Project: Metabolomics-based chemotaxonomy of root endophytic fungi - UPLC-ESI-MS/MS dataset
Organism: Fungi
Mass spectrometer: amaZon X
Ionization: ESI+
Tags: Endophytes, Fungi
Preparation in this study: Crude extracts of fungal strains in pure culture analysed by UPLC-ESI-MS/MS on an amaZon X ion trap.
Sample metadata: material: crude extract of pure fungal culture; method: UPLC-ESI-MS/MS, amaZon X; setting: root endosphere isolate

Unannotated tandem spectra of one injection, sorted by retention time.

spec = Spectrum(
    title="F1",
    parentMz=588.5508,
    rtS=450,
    mz_array=np.array([570.252, 571.181, 432.197, 569.142, 338.205, 572.175, 414.164, 554.174, 433.143, 468.208, 486.130, 339.163, 460.965, 320.218]),
    intensity_array=np.array([999, 506, 290, 196, 187, 153, 92, 86, 85, 84, 83, 82, 80, 70])
)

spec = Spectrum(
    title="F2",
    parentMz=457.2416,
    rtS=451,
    mz_array=np.array([439.228, 421.238, 437.188, 438.195, 440.215, 422.200, 411.179, 420.248, 419.266, 403.233, 295.107, 409.318, 393.229, 283.151]),
    intensity_array=np.array([999, 433, 389, 346, 336, 185, 134, 131, 105, 103, 89, 81, 71, 70])
)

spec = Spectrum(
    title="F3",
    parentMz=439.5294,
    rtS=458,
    mz_array=np.array([421.224, 422.254, 403.217, 423.261, 420.181, 243.090, 283.130, 379.223, 285.192, 409.181, 351.133, 393.186, 369.147, 265.104]),
    intensity_array=np.array([999, 350, 275, 239, 190, 161, 130, 122, 88, 82, 77, 77, 75, 74])
)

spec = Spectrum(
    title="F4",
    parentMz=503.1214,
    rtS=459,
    mz_array=np.array([485.137, 484.201, 483.156, 486.153, 423.259, 405.259, 467.143, 469.284, 487.165, 459.250, 281.166, 323.102, 387.142, 465.201]),
    intensity_array=np.array([999, 480, 441, 396, 289, 286, 189, 131, 124, 116, 110, 98, 98, 97])
)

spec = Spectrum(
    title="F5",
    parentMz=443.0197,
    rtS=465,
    mz_array=np.array([425.258, 407.276, 426.249, 423.266, 408.262, 424.209, 405.269, 389.284, 175.097, 263.185, 245.138, 293.174, 387.268, 229.196]),
    intensity_array=np.array([999, 451, 261, 229, 159, 132, 119, 73, 68, 66, 64, 54, 50, 41])
)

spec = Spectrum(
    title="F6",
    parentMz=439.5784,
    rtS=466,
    mz_array=np.array([421.256, 420.010, 422.186, 403.257, 393.181, 423.211, 221.084, 411.242, 420.262, 283.175, 355.166, 395.223, 375.270, 333.143]),
    intensity_array=np.array([999, 308, 303, 219, 140, 123, 87, 83, 82, 80, 68, 63, 60, 60])
)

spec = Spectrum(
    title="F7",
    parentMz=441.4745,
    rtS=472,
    mz_array=np.array([405.243, 423.240, 387.242, 265.140, 335.203, 243.142, 247.149, 317.147, 424.305, 283.154, 406.214, 199.068, 388.268, 422.260]),
    intensity_array=np.array([999, 961, 512, 471, 464, 428, 319, 315, 274, 269, 267, 183, 174, 171])
)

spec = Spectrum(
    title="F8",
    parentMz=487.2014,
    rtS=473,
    mz_array=np.array([469.115, 470.092, 427.125, 451.145, 468.247, 452.179, 385.082, 467.307, 381.117, 377.122, 428.224, 409.193, 253.075, 232.109]),
    intensity_array=np.array([999, 250, 103, 86, 38, 38, 34, 31, 29, 26, 25, 22, 20, 20])
)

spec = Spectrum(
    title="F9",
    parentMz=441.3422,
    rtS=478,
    mz_array=np.array([423.239, 405.248, 422.211, 424.292, 387.204, 335.186, 265.160, 283.109, 406.177, 247.112, 317.097, 299.139, 395.211, 245.125]),
    intensity_array=np.array([999, 588, 342, 337, 293, 202, 139, 136, 135, 113, 102, 101, 88, 82])
)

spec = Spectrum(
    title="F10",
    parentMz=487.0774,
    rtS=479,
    mz_array=np.array([469.146, 467.198, 470.153, 468.228, 449.120, 425.199, 451.123, 441.219, 439.274, 411.164, 427.114, 387.185, 405.230, 471.181]),
    intensity_array=np.array([999, 491, 364, 324, 112, 110, 95, 69, 67, 64, 64, 64, 64, 62])
)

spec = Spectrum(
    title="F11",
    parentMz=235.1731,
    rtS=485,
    mz_array=np.array([191.121, 159.161, 189.107, 203.077, 175.141, 176.164, 207.123, 217.082, 147.124, 185.059, 157.116, 190.153, 192.125, 135.148]),
    intensity_array=np.array([999, 779, 682, 562, 298, 273, 225, 210, 177, 155, 148, 80, 76, 75])
)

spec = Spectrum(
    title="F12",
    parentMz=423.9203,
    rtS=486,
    mz_array=np.array([407.256, 389.249, 337.181, 405.185, 319.196, 267.190, 355.182, 353.231, 295.138, 301.127, 283.115, 309.192, 285.214, 245.038]),
    intensity_array=np.array([999, 415, 265, 218, 186, 158, 140, 97, 93, 87, 87, 84, 80, 73])
)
